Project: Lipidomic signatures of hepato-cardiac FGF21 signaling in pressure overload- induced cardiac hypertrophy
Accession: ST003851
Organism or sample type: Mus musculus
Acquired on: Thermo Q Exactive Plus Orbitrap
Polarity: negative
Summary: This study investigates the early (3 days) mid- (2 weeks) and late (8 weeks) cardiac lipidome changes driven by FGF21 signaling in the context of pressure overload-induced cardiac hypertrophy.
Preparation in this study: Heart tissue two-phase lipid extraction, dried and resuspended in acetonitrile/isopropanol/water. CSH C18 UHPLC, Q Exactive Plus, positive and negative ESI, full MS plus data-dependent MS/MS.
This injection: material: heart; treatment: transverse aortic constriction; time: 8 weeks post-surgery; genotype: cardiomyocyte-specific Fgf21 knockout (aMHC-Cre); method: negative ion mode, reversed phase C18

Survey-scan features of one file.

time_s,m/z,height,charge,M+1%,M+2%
118,481.1133,7.8e4,-,-,-
120,178.8577,1.4e5,-,-,-
123,298.8674,9.4e4,-,-,-
123,554.3831,8.8e4,-,-,-
123,210.8478,8.0e4,-,-,-
124,218.8772,1.3e5,-,-,-
125,176.8583,7.9e4,-,-,-
127,379.1589,3.1e5,-,-,-
127,395.1536,2.6e5,1,15,-
127,457.1137,1.1e5,-,-,-
127,454.1142,8.5e4,-,-,-
127,611.0708,7.1e4,-,-,-
127,451.1150,6.8e4,-,-,-
128,455.1127,7.0e4,-,-,-
128,212.9973,6.8e4,-,-,-
129,330.8576,2.9e5,-,-,-
130,178.8577,1.6e5,-,-,-
130,209.8491,1.0e5,-,-,-
130,466.3306,6.9e4,-,-,-
130,494.3258,6.6e4,-,-,-
133,218.8773,1.4e5,-,-,-
133,176.8583,7.6e4,-,-,-
134,184.8887,3.8e5,-,-,-
135,161.8928,3.4e5,-,-,-
135,160.9171,5.9e4,-,-,-
140,242.8164,5.9e4,-,-,-
142,210.8478,7.6e4,-,-,-
144,396.2183,9.8e4,-,-,-
146,158.8919,3.6e5,-,-,-
146,161.8928,3.4e5,-,-,-
146,180.9724,1.5e5,-,-,-
146,376.8362,1.1e5,-,-,-
147,177.8589,1.6e5,-,-,-
148,596.3939,2.8e5,1,27,-
153,176.8583,7.4e4,-,-,-
154,178.9767,1.0e5,-,-,-
155,164.8943,3.5e5,-,-,-
155,184.8887,3.8e5,-,-,-
158,441.2036,2.1e5,1,26,-
160,358.8483,7.5e4,3,97,-
161,374.1727,3.4e5,-,-,-
161,436.1322,1.2e5,-,-,-
161,359.8461,1.1e5,-,-,-
161,431.1123,9.3e4,-,-,-
161,430.1336,8.4e4,-,-,-
161,435.1331,7.1e4,-,-,-
161,434.1312,6.6e4,-,-,-
161,587.0715,6.5e4,-,-,-
161,433.1327,6.1e4,-,-,-
161,207.0043,5.9e4,-,-,-
161,563.0711,5.9e4,-,-,-
162,355.1589,4.0e5,-,-,-
162,371.1538,3.0e5,-,-,-
162,433.1135,1.2e5,-,-,-
162,430.1139,7.0e4,-,-,-
162,427.1149,6.6e4,-,-,-
163,239.8172,5.9e4,-,-,-
165,210.8479,9.6e4,-,-,-
165,333.0185,6.1e4,-,-,-
166,159.9744,3.6e5,-,-,-
166,218.8773,1.7e5,-,-,-
166,230.9880,6.0e4,-,-,-
167,161.8928,3.8e5,-,-,-
167,177.9074,2.4e5,-,-,-
167,227.9066,2.0e5,-,-,-
167,164.8879,1.9e5,-,-,-
167,219.8747,1.9e5,-,-,-
167,557.1519,1.9e5,-,-,-
167,341.8577,1.4e5,-,-,-
167,196.8781,1.1e5,-,-,-
167,195.8543,1.1e5,-,-,-
167,309.1745,9.8e4,-,-,-
167,163.8884,8.3e4,-,-,-
167,185.8631,7.6e4,-,-,-
167,168.8351,6.6e4,-,-,-
167,625.0318,6.4e4,-,-,-
168,240.9112,3.9e5,-,-,-
168,152.8853,3.7e5,-,-,-
168,161.9124,3.4e5,-,-,-
168,202.8563,3.4e5,-,-,-
168,171.8842,3.4e5,-,-,-
168,274.8960,3.4e5,-,-,-
168,723.5958,3.3e5,-,-,-
168,326.1881,2.8e5,-,-,-
168,397.1691,2.7e5,-,-,-
168,184.8629,2.7e5,-,-,-
168,183.9162,2.5e5,-,-,-
168,259.9010,2.5e5,-,-,-
168,197.8557,2.4e5,-,-,-
168,573.1468,2.1e5,-,-,-
168,265.1480,2.1e5,1,15,-
168,341.8847,2.0e5,-,-,-
168,197.8514,1.8e5,-,-,-
168,340.2037,1.7e5,-,-,-
168,156.9798,1.7e5,-,-,-
168,190.8583,1.6e5,-,-,-
168,217.8533,1.6e5,-,-,-
168,859.5885,1.5e5,-,-,-
168,162.8872,1.4e5,-,-,-
168,342.8555,1.3e5,-,-,-
168,226.9086,1.3e5,-,-,-
168,243.9528,1.3e5,-,-,-
168,161.8882,1.3e5,-,-,-
168,236.8414,1.2e5,-,-,-
168,151.8884,1.1e5,-,-,-
168,173.8812,1.1e5,-,-,-
168,746.6145,1.1e5,-,-,-
168,298.1566,1.1e5,-,-,-
168,182.9183,9.8e4,-,-,-
168,314.8659,9.0e4,-,-,-
168,160.8876,8.8e4,-,-,-
168,166.8900,8.4e4,-,-,-
168,279.1637,8.3e4,-,-,-
168,170.8321,8.1e4,-,-,-
168,192.8554,7.9e4,-,-,-
168,256.9063,7.9e4,-,-,-
168,762.6003,7.4e4,-,-,-
168,228.8533,7.3e4,-,-,-
168,214.8586,7.2e4,-,-,-
168,260.8992,7.2e4,-,-,-
168,275.8960,7.0e4,-,-,-
168,297.1466,6.1e4,-,-,-
168,340.8598,6.0e4,-,-,-
170,180.8585,2.4e5,-,-,-
170,178.8577,1.6e5,-,-,-
170,311.1638,1.5e5,-,-,-
170,324.8946,6.5e4,-,-,-
170,245.0042,6.4e4,-,-,-
170,389.0061,6.4e4,-,-,-
170,543.0465,6.2e4,-,-,-
170,228.9050,5.8e4,-,-,-
171,158.0810,3.3e5,-,-,-
171,212.8487,1.5e5,-,-,-
171,453.0182,6.5e4,-,-,-
171,469.0296,6.2e4,-,-,-
174,176.8583,8.9e4,-,-,-
180,218.8772,1.1e5,-,-,-
182,492.3465,2.3e5,1,37,-
182,178.9767,1.0e5,-,-,-
184,158.0811,3.2e5,1,9,-
184,224.8706,6.0e4,-,-,-
184,326.1882,2.1e5,-,-,-
185,222.8737,5.9e4,-,-,-
187,839.4879,3.7e5,1,55,12
187,366.8072,7.2e4,-,-,-
187,508.3564,6.0e4,-,-,-
187,218.8773,1.3e5,-,-,-
187,494.3622,5.8e4,-,-,-
191,815.4879,3.6e5,1,55,17
192,176.8583,6.7e4,-,-,-
192,201.8790,1.2e5,-,-,-
192,511.2770,9.9e4,-,-,-
196,206.9719,1.6e5,-,-,-
196,214.8508,6.0e4,-,-,-
197,176.8583,1.1e5,-,-,-
198,866.5561,1.1e5,1,53,-
200,882.5516,1.4e5,1,58,-
201,791.4878,3.4e5,1,45,14
203,624.4251,2.4e5,1,33,-
203,245.9033,7.8e4,-,-,-
203,650.4410,6.0e4,-,-,-
206,767.4875,3.8e5,1,42,-
206,794.4987,1.0e5,1,57,-
206,778.5041,8.6e4,-,-,-
209,249.8258,5.9e4,-,-,-
210,218.8773,1.2e5,-,-,-
210,176.8582,6.4e4,-,-,-
211,330.8576,3.1e5,-,-,-
211,178.8577,1.4e5,-,-,-
213,210.8479,8.8e4,-,-,-
216,178.8577,1.6e5,-,-,-
216,176.8582,6.8e4,-,-,-
216,633.4378,1.0e5,-,-,-
217,399.1849,3.5e5,-,-,-
217,859.5883,2.6e5,1,70,28
217,461.1447,2.2e5,-,-,-
217,458.1452,1.6e5,-,-,-
217,455.1463,1.5e5,-,-,-
217,465.1754,8.0e4,-,-,-
217,463.1470,8.0e4,-,-,-
217,209.8220,7.4e4,-,-,-
217,615.1021,7.0e4,-,-,-
217,212.9973,5.9e4,-,-,-
218,158.0810,3.5e5,-,-,-
218,198.8636,3.1e5,-,-,-
218,745.6111,2.4e5,-,-,-
218,459.1437,1.3e5,-,-,-
218,460.1457,9.7e4,-,-,-
218,511.2770,9.2e4,-,-,-
218,839.6196,7.8e4,1,59,-
218,457.1444,6.6e4,-,-,-
218,246.8948,6.4e4,-,-,-
218,230.9883,6.4e4,-,-,-
219,247.8922,1.6e5,-,-,-
219,917.4287,9.0e4,-,-,-
219,762.6008,8.8e4,1,46,-
219,920.4271,7.4e4,-,-,-
219,176.8582,5.9e4,-,-,-
220,855.5035,8.4e4,1,55,-
220,604.4622,7.8e4,-,-,-
